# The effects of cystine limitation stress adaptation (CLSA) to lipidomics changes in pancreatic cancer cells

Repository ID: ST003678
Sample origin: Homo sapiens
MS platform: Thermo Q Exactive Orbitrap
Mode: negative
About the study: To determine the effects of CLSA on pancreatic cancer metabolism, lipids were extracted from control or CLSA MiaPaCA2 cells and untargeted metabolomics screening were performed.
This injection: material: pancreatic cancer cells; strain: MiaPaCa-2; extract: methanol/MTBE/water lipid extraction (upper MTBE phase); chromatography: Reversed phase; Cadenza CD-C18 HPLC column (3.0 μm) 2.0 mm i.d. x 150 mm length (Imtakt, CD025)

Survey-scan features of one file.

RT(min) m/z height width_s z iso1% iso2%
4.80 676.3099 1.2e5 14 - - -
4.80 546.2813 1.0e5 12 - - -
4.80 593.2826 1.0e5 21 - - -
4.80 390.2501 8.7e4 26 - - -
4.80 425.2583 8.6e4 18 - - -
4.85 433.2086 1.6e5 26 - - -
4.85 285.2073 1.1e5 42 - - -
4.85 144.0675 9.4e4 14 - - -
4.85 219.1031 8.5e4 55 - - -
4.85 216.0135 8.2e4 14 - - -
4.92 634.3365 1.0e5 24 - - -
4.92 401.2525 1.0e5 14 - - -
4.92 212.9798 7.8e4 32 - - -
4.92 469.2838 6.5e4 17 - - -
4.96 537.2553 2.0e5 116 - - -
4.96 491.2635 1.4e5 14 - - -
4.96 172.0988 7.5e4 96 - - -
5.01 190.9292 4.8e5 37 - - -
5.01 440.2659 3.2e5 24 1 22 -
5.01 413.2468 2.8e5 19 - - -
5.01 146.9395 1.4e5 20 - - -
5.01 299.9193 9.5e4 20 - - -
5.01 242.1767 8.1e4 21 - - -
5.01 152.0361 6.0e4 24 - - -
5.01 153.0566 6.0e4 48 - - -
5.05 285.2436 7.7e4 19 - - -
5.05 349.1872 6.4e4 37 - - -
5.05 520.2657 5.9e4 10 - - -
5.08 334.1146 1.2e5 22 - - -
5.08 351.2213 1.2e5 17 - - -
5.08 396.1515 9.4e4 30 - - -
5.08 454.1936 9.2e4 17 - - -
5.08 299.2593 8.5e4 17 - - -
5.08 429.2864 8.0e4 14 - - -
5.08 419.0329 6.9e4 14 - - -
5.08 289.1657 6.6e4 44 - - -
5.08 515.2130 6.1e4 49 - - -
5.08 473.1656 6.0e4 9 - - -
5.08 191.0144 5.7e4 43 - - -
5.08 424.1826 5.3e4 14 - - -
5.13 301.2175 2.2e5 17 - - -
5.13 345.1195 1.1e5 60 - - -
5.13 507.2450 8.6e4 24 - - -
5.13 431.2294 8.0e4 26 - - -
5.13 429.2135 7.6e4 26 - - -
5.13 565.2513 6.9e4 38 - - -
5.13 531.2447 6.5e4 17 - - -
5.13 183.1033 6.5e4 104 - - -
5.16 363.2215 1.2e5 25 - - -
5.16 337.0295 9.1e4 14 - - -
5.16 480.3007 9.0e4 20 - - -
5.16 443.1544 8.6e4 25 - - -
5.16 508.2040 8.0e4 20 - - -
5.16 531.2076 7.8e4 7 - - -
5.16 492.2093 7.7e4 35 - - -
5.16 482.1886 7.5e4 33 - - -
5.16 155.0359 7.3e4 15 - - -
5.16 498.2197 6.8e4 32 - - -
5.16 383.0152 6.1e4 41 - - -
5.16 175.9603 5.3e4 54 - - -
5.16 523.2397 5.2e4 94 - - -
5.20 466.2816 1.6e5 19 - - -
5.20 451.1825 1.1e5 35 - - -
5.20 449.1669 6.4e4 17 - - -
5.20 614.2715 5.3e4 10 - - -
5.25 449.2551 2.1e5 21 1 38 -
5.25 439.2623 1.0e5 12 - - -
5.25 563.2726 8.6e4 22 - - -
5.25 546.2813 8.0e4 16 - - -
5.25 470.1885 7.3e4 27 - - -
5.25 319.0023 6.6e4 26 - - -
5.25 480.2087 6.6e4 65 - - -
5.25 159.0083 6.3e4 33 - - -
5.25 551.2344 6.1e4 16 - - -
5.25 257.0057 5.8e4 26 - - -
5.25 417.1395 5.4e4 24 - - -
5.29 159.9764 2.9e5 26 - - -
5.29 321.2109 2.6e5 21 - - -
5.29 189.9218 1.2e5 24 - - -
5.29 276.9919 8.7e4 33 - - -
5.29 221.0671 6.3e4 39 - - -
5.29 241.9966 5.9e4 53 - - -
5.29 517.1916 5.8e4 32 - - -
5.29 538.2549 5.6e4 40 - - -
5.32 521.2242 8.9e4 42 - - -
5.32 190.0154 7.5e4 64 - - -
5.32 467.2636 7.4e4 12 - - -
5.32 233.0670 6.6e4 25 - - -
5.32 202.0809 6.4e4 61 - - -
5.32 357.1187 6.2e4 95 - - -
5.32 289.0118 5.7e4 31 - - -
5.32 348.1300 5.6e4 27 - - -
5.32 415.1232 5.2e4 15 - - -
5.35 389.2468 2.1e5 12 - - -
5.35 416.2659 2.0e5 18 - - -
5.35 553.3624 1.1e5 10 - - -
5.35 391.2439 8.7e4 12 - - -
5.35 186.0860 6.9e4 23 - - -
5.35 274.1377 6.1e4 101 - - -
5.35 304.1121 5.8e4 10 - - -
5.35 403.1235 5.5e4 76 - - -
5.35 575.2720 5.4e4 59 - - -
5.35 323.1351 5.4e4 43 - - -
5.39 271.2279 5.0e5 17 1 22 -
5.39 194.9249 7.5e4 28 - - -
5.39 215.1657 6.8e4 37 - - -
5.39 351.0088 6.5e4 21 - - -
5.44 299.9193 2.2e5 11 - - -
5.44 178.9785 1.6e5 62 - - -
5.44 207.9318 1.1e5 11 - - -
5.44 173.9270 5.5e4 13 - - -
5.46 387.0268 6.8e4 48 - - -
5.46 577.2883 5.7e4 39 - - -
5.46 293.1761 5.6e4 48 - - -
5.46 241.0334 5.3e4 52 - - -
5.46 257.9393 5.1e4 24 - - -
5.50 199.1347 6.3e4 11 - - -
5.50 349.0132 5.2e4 51 - - -
5.53 145.9246 1.2e5 24 - - -
5.53 239.2021 8.3e4 19 - - -
5.53 469.0299 5.8e4 146 - - -
5.53 332.1436 5.5e4 30 - - -
5.53 379.1978 5.2e4 51 - - -
5.57 550.3511 1.4e5 17 - - -
5.57 505.1921 6.0e4 48 - - -
5.57 194.0829 5.4e4 90 - - -
5.61 156.9818 1.3e5 26 - - -
5.61 232.9447 6.7e4 27 - - -
5.64 510.2196 1.0e5 69 - - -
5.64 401.1071 9.0e4 57 - - -
5.64 299.2595 7.2e4 17 - - -
5.64 406.1360 7.0e4 9 - - -
5.64 306.1279 6.3e4 25 - - -
5.64 316.2133 6.3e4 11 - - -
5.64 450.1983 5.9e4 29 - - -
5.64 301.1659 5.6e4 26 - - -
5.64 357.2650 5.4e4 17 - - -
5.64 338.1096 5.2e4 18 - - -
5.68 450.1620 7.3e4 21 - - -
5.68 445.1333 5.9e4 21 - - -
5.68 341.1607 5.6e4 26 - - -
5.68 570.2421 5.4e4 14 - - -
5.68 299.1867 5.4e4 38 - - -
5.68 391.0018 5.4e4 113 - - -
5.68 405.2136 5.3e4 40 - - -
5.68 508.2041 5.3e4 30 - - -
5.71 259.1550 6.3e4 22 - - -
5.71 567.2674 6.2e4 59 - - -
5.71 402.0069 6.0e4 21 - - -
5.71 241.2177 5.7e4 19 - - -
5.71 554.2480 5.6e4 44 - - -
5.71 348.1302 5.4e4 28 - - -
5.71 436.1464 5.3e4 21 - - -
5.76 188.1017 9.4e4 25 - - -
5.76 503.1755 8.3e4 34 - - -
5.76 434.1671 6.6e4 36 - - -
5.76 211.0618 5.9e4 60 - - -
5.76 651.3262 5.2e4 15 - - -
5.76 315.0095 5.1e4 33 - - -
5.81 473.1639 6.5e4 33 - - -
5.81 376.1253 5.3e4 31 - - -
5.84 189.9219 1.5e5 29 - - -
5.84 594.3397 1.2e5 12 - - -
5.84 495.2451 5.4e4 42 - - -
5.88 207.9318 1.1e5 15 - - -
5.88 323.0906 9.5e4 24 - - -
5.88 197.9639 7.8e4 43 - - -
5.92 504.2709 1.0e5 14 - - -
5.92 505.1382 7.8e4 16 - - -
5.92 216.0135 7.7e4 33 - - -
5.92 359.0972 5.4e4 30 - - -
5.96 552.3669 3.5e5 22 1 29 -
5.96 160.9363 7.7e4 17 - - -
5.96 160.9748 7.4e4 24 - - -
6.00 554.3481 1.0e5 12 - - -
6.00 311.9749 7.8e4 28 - - -
6.00 313.1658 5.2e4 30 - - -
6.04 425.2915 4.6e5 21 1 24 -
6.04 387.2758 1.8e5 19 - - -
6.04 539.2706 6.2e4 37 - - -
6.04 447.0967 5.9e4 19 - - -
6.04 417.1399 5.8e4 21 - - -
6.04 343.1032 5.7e4 24 - - -
6.07 462.2995 3.1e5 21 1 25 -
6.07 373.2390 2.9e5 19 1 19 -
6.07 580.3632 9.0e4 7 - - -
6.07 550.3514 8.8e4 18 - - -
6.12 192.9294 2.5e5 57 - - -
6.12 299.9194 2.2e5 17 - - -
6.12 472.1563 1.7e5 9 - - -
6.12 207.9318 1.6e5 9 - - -
6.12 189.9323 1.6e5 63 - - -
6.12 232.9318 1.5e5 14 - - -
6.12 219.0879 1.0e5 40 - - -
6.12 260.9162 1.0e5 11 - - -
6.12 187.9426 9.6e4 17 - - -
6.12 176.8442 6.6e4 19 - - -
6.12 419.0330 6.1e4 14 - - -
6.16 145.9245 1.4e5 32 - - -
6.16 611.2950 8.7e4 64 - - -
